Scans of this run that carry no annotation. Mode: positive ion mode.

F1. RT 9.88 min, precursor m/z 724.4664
masses: [86.0968, 146.9817, 519.4409, 541.4224, 665.4149]
heights: [17, 48, 11, 94, 100]

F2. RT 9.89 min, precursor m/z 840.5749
masses: [165.0204, 184.0733, 211.8662, 211.8760, 211.8902, 211.9025, 211.9129, 211.9202, 211.9307, 211.9399, 311.3813, 436.4448, 528.7766, 546.7894, 644.7637, 671.5089, 728.8479]
heights: [4, 33, 7, 18, 100, 16, 22, 31, 25, 16, 4, 4, 7, 32, 9, 9, 5]

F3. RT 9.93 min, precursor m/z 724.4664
masses: [86.0969, 146.9817, 519.4402, 541.4224, 665.4149]
heights: [24, 43, 13, 89, 100]

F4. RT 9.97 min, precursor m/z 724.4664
masses: [86.0968, 146.9817, 519.4412, 541.4224, 665.4147]
heights: [21, 40, 13, 88, 100]

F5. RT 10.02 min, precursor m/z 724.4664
masses: [86.0968, 146.9817, 519.4391, 541.4224, 665.4144]
heights: [19, 51, 16, 87, 100]

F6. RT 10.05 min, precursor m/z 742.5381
masses: [211.8775, 211.8918, 211.9222, 213.8833, 354.6515, 528.7781, 546.7886]
heights: [22, 100, 22, 4, 4, 22, 31]

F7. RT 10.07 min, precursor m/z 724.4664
masses: [86.0969, 146.9816, 211.8719, 211.8832, 211.8980, 211.9084, 211.9183, 211.9272, 211.9362, 211.9454, 519.4404, 541.4227, 665.4141]
heights: [21, 52, 8, 60, 18, 17, 20, 19, 11, 5, 18, 100, 100]

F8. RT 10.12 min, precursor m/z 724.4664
masses: [86.0968, 146.9817, 511.2950, 513.0114, 519.4417, 541.4224, 665.4148, 712.2691]
heights: [21, 53, 4, 4, 15, 99, 100, 8]

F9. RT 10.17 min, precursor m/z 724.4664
masses: [76.9173, 86.0968, 120.8748, 146.9817, 303.3441, 353.6614, 519.4390, 541.4218, 632.6089, 665.4144, 670.0779, 690.6053, 713.4792]
heights: [4, 18, 4, 49, 4, 4, 8, 61, 4, 100, 6, 5, 8]

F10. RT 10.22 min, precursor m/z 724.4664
masses: [55.0281, 86.0970, 146.9816, 238.8594, 337.7433, 339.6826, 519.4423, 541.4218, 565.4973, 631.2015, 646.7795, 665.4142, 689.4220, 713.0639, 713.1235, 717.2571]
heights: [5, 22, 44, 5, 5, 6, 8, 100, 5, 6, 6, 97, 6, 7, 7, 6]

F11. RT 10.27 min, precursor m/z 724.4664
masses: [86.0970, 121.8752, 125.8349, 146.9818, 153.0747, 174.9066, 252.0467, 413.0205, 519.4393, 541.4223, 646.7677, 665.4162, 712.9406]
heights: [15, 7, 6, 31, 7, 7, 7, 7, 9, 78, 7, 100, 13]

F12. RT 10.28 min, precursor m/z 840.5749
masses: [66.9387, 70.8812, 74.9191, 113.1028, 173.9442, 180.1975, 184.0735, 211.8821, 211.9007, 211.9151, 211.9261, 211.9364, 211.9496, 328.2297, 345.1269, 463.1705, 528.7770, 535.4722, 546.7885, 644.7648, 735.2482]
heights: [5, 6, 6, 6, 6, 6, 26, 64, 58, 51, 78, 46, 10, 6, 6, 6, 10, 6, 100, 9, 6]

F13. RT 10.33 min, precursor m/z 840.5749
masses: [79.9286, 101.1308, 184.0732, 225.2259, 325.9368, 472.6568, 526.3401, 528.7773, 546.7880, 563.4912, 626.7569, 644.7621, 712.8177]
heights: [6, 6, 33, 7, 6, 6, 6, 14, 100, 8, 11, 11, 24]

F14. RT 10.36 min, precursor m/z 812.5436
masses: [120.8578, 136.9613, 184.0732, 202.1501, 236.1672, 402.9477, 518.7889, 535.0430, 535.4730, 628.5524, 697.5083, 702.8660, 712.6446]
heights: [6, 5, 9, 5, 5, 5, 28, 5, 100, 6, 18, 6, 11]

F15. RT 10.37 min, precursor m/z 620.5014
masses: [52.9807, 117.0326, 135.0925, 211.8673, 211.8965, 211.9217, 211.9338, 325.2571, 369.1273, 522.5247, 565.0928]
heights: [4, 5, 5, 6, 20, 100, 37, 5, 4, 5, 4]

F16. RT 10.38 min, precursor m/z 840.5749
masses: [59.0088, 64.9250, 106.0579, 162.2054, 184.0731, 208.1182, 247.2387, 256.8578, 443.1436, 528.7770, 546.7891, 626.7524, 644.7629, 712.4813, 753.2096]
heights: [6, 5, 5, 7, 12, 6, 5, 6, 5, 21, 100, 11, 10, 12, 6]

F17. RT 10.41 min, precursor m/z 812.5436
masses: [68.0246, 133.8402, 184.0734, 211.8687, 211.8908, 211.9161, 211.9279, 282.9119, 518.7897, 535.4710, 735.5547]
heights: [7, 5, 11, 11, 41, 62, 100, 5, 41, 41, 6]

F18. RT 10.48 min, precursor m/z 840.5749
masses: [84.0644, 102.8631, 147.1843, 171.0470, 356.7984, 528.7760, 546.7886, 553.7634, 626.7560, 644.7642, 713.0994, 760.5376]
heights: [6, 6, 6, 6, 7, 14, 100, 6, 8, 30, 16, 6]

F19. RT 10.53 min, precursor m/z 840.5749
masses: [213.9718, 216.7462, 237.8459, 263.0457, 282.2617, 332.9414, 528.7756, 546.7878, 626.7543, 644.7648, 702.9880, 712.1280, 712.1885, 781.3667, 791.3156]
heights: [6, 6, 6, 6, 6, 6, 24, 100, 14, 25, 6, 12, 12, 8, 6]

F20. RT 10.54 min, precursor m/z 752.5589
masses: [116.0708, 184.0735, 206.0190, 262.9068, 360.8836, 521.4576, 522.4591, 712.1765]
heights: [37, 45, 17, 100, 66, 5, 54, 12]

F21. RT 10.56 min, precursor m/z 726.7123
masses: [64.9020, 120.9097, 197.0401, 211.8428, 211.8829, 211.9063, 211.9094, 211.9227, 211.9345, 258.3118, 321.1163, 333.2742, 363.8991, 486.6528, 548.4760, 631.1680]
heights: [5, 4, 6, 6, 30, 28, 29, 100, 45, 5, 5, 5, 5, 5, 22, 5]

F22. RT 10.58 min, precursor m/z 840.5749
masses: [85.9114, 172.9970, 173.8844, 184.0734, 241.2733, 330.3601, 528.7779, 546.7885, 626.7526, 644.7652, 713.1375, 790.9005]
heights: [5, 5, 5, 11, 5, 5, 11, 100, 8, 31, 9, 5]

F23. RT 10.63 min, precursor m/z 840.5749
masses: [62.0317, 81.9927, 82.0813, 111.0589, 113.0148, 528.7775, 546.7872, 626.0399, 626.7529, 644.7620, 713.2656]
heights: [5, 5, 5, 4, 4, 19, 100, 5, 9, 34, 20]

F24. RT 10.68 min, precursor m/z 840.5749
masses: [61.0803, 112.8617, 128.1060, 143.8148, 177.9022, 211.8697, 211.8895, 211.9153, 211.9271, 244.8046, 393.7938, 404.9239, 490.0982, 513.4286, 528.7780, 546.7884, 626.7548, 644.7633]
heights: [5, 5, 4, 4, 5, 9, 32, 59, 86, 5, 4, 5, 5, 6, 18, 100, 7, 22]

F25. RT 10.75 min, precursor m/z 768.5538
masses: [170.0576, 207.9980, 211.8816, 211.8992, 211.9129, 211.9236, 211.9335, 222.0138, 376.8483, 474.8257, 547.4714]
heights: [6, 5, 41, 23, 28, 36, 22, 100, 6, 5, 5]

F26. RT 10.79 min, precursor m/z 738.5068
masses: [142.0263, 189.1122, 192.0033, 354.2762, 395.3151, 423.3459, 437.3611, 438.3710, 439.3413, 439.3744, 467.3728, 483.3671, 555.4369, 590.3845, 597.4724, 679.4308, 712.4400, 738.5023]
heights: [12, 7, 8, 9, 8, 8, 7, 15, 14, 4, 100, 31, 17, 18, 10, 23, 4, 18]

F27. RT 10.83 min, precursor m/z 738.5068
masses: [124.0160, 125.0963, 142.0265, 146.9819, 189.1125, 239.2367, 354.2750, 367.2839, 395.3152, 438.3705, 439.3403, 467.3730, 467.4083, 483.3672, 555.4382, 590.3799, 597.4722, 679.4322, 712.6393, 738.5037]
heights: [5, 6, 13, 13, 6, 6, 7, 4, 5, 17, 5, 100, 5, 34, 14, 28, 6, 19, 12, 20]

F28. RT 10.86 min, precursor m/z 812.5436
masses: [170.8776, 184.0731, 473.0730, 549.4887, 550.4907, 551.4939, 552.4979, 712.6742]
heights: [4, 8, 4, 8, 65, 36, 100, 13]

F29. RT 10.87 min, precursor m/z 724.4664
masses: [72.9719, 97.9751, 134.1297, 146.9817, 161.1177, 173.9615, 178.1927, 201.9735, 211.8539, 211.8819, 211.8986, 211.9115, 211.9217, 211.9315, 211.9407, 245.2675, 317.8916, 336.4098, 348.8205, 440.5310, 547.8167, 614.7288]
heights: [6, 6, 6, 7, 6, 6, 6, 6, 6, 100, 50, 47, 72, 51, 13, 6, 6, 7, 7, 7, 6, 6]

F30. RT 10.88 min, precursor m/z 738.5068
masses: [125.0963, 142.0264, 146.9816, 189.1121, 192.0036, 354.2773, 423.3475, 438.3708, 439.3439, 459.2472, 467.3396, 467.3733, 483.3675, 555.4366, 590.3815, 597.4728, 679.4316, 713.0774, 713.1422, 738.5050]
heights: [5, 7, 5, 5, 19, 6, 4, 13, 4, 13, 6, 100, 37, 7, 21, 14, 23, 6, 6, 28]

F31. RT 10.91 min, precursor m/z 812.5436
masses: [549.4865, 550.4910, 551.4944, 552.4973]
heights: [12, 68, 48, 100]

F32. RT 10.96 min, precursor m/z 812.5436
masses: [549.4882, 550.4909, 551.4940, 552.4969]
heights: [11, 69, 51, 100]

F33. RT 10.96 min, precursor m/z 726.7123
masses: [154.9308, 170.1667, 211.8774, 211.8914, 211.9013, 211.9186, 211.9270, 211.9351, 242.7775, 271.7520, 271.7716, 571.4721, 611.4673, 700.5491]
heights: [5, 5, 42, 100, 22, 17, 11, 8, 5, 5, 5, 71, 7, 6]

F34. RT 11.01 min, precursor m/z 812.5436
masses: [549.4869, 550.4910, 551.4941, 552.4970]
heights: [12, 67, 44, 100]

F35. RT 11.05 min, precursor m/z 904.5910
masses: [211.8626, 211.8854, 211.9072, 211.9160, 211.9250, 211.9333, 211.9424, 344.7093, 716.1321]
heights: [5, 100, 14, 16, 20, 12, 7, 4, 4]

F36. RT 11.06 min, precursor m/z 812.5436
masses: [184.0731, 549.4876, 550.4905, 551.4937, 552.4969, 712.6583]
heights: [15, 12, 67, 45, 100, 5]

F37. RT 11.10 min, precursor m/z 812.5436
masses: [83.9428, 87.9410, 90.0589, 155.1567, 177.9933, 184.0733, 185.0765, 358.8453, 550.4908, 551.4931, 552.4963, 676.1245, 678.5295, 712.9116, 761.5413, 781.6059]
heights: [5, 5, 4, 4, 5, 44, 5, 6, 66, 46, 100, 5, 5, 7, 5, 5]

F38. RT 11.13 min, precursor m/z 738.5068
masses: [184.0730, 211.8616, 211.8848, 211.8977, 211.9074, 211.9167, 211.9254, 211.9343, 211.9434, 339.0026, 738.4993]
heights: [6, 6, 100, 15, 17, 22, 20, 15, 5, 5, 7]

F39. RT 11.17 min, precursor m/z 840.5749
masses: [65.0170, 65.0451, 184.0733, 266.0038, 341.3055, 474.7420, 546.7870, 553.3330, 561.6637, 575.5043, 644.7661, 657.5084, 712.4232, 712.4841, 774.8179, 780.5596, 781.5027, 790.7581, 826.3133, 840.5699]
heights: [5, 5, 25, 100, 11, 5, 41, 7, 7, 9, 6, 10, 11, 11, 7, 8, 54, 7, 6, 11]

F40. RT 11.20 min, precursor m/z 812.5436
masses: [90.8664, 161.1312, 184.0731, 211.8624, 211.8857, 211.8981, 211.9082, 211.9172, 211.9262, 211.9350, 518.7920, 550.4911, 551.4942, 552.4968, 695.6324]
heights: [4, 4, 18, 6, 100, 15, 18, 23, 20, 16, 5, 21, 18, 28, 4]

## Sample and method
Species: Saccharomyces cerevisiae
Instrument: Q Exactive
Study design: Targeted lipidomics validation of LipidCreator transition lists in a yeast lipid matrix. Target lipids were spiked into Saccharomyces cerevisiae extract alongside decoy lipids to assess true and false identifications. No experimental group comparison is designed.
Method: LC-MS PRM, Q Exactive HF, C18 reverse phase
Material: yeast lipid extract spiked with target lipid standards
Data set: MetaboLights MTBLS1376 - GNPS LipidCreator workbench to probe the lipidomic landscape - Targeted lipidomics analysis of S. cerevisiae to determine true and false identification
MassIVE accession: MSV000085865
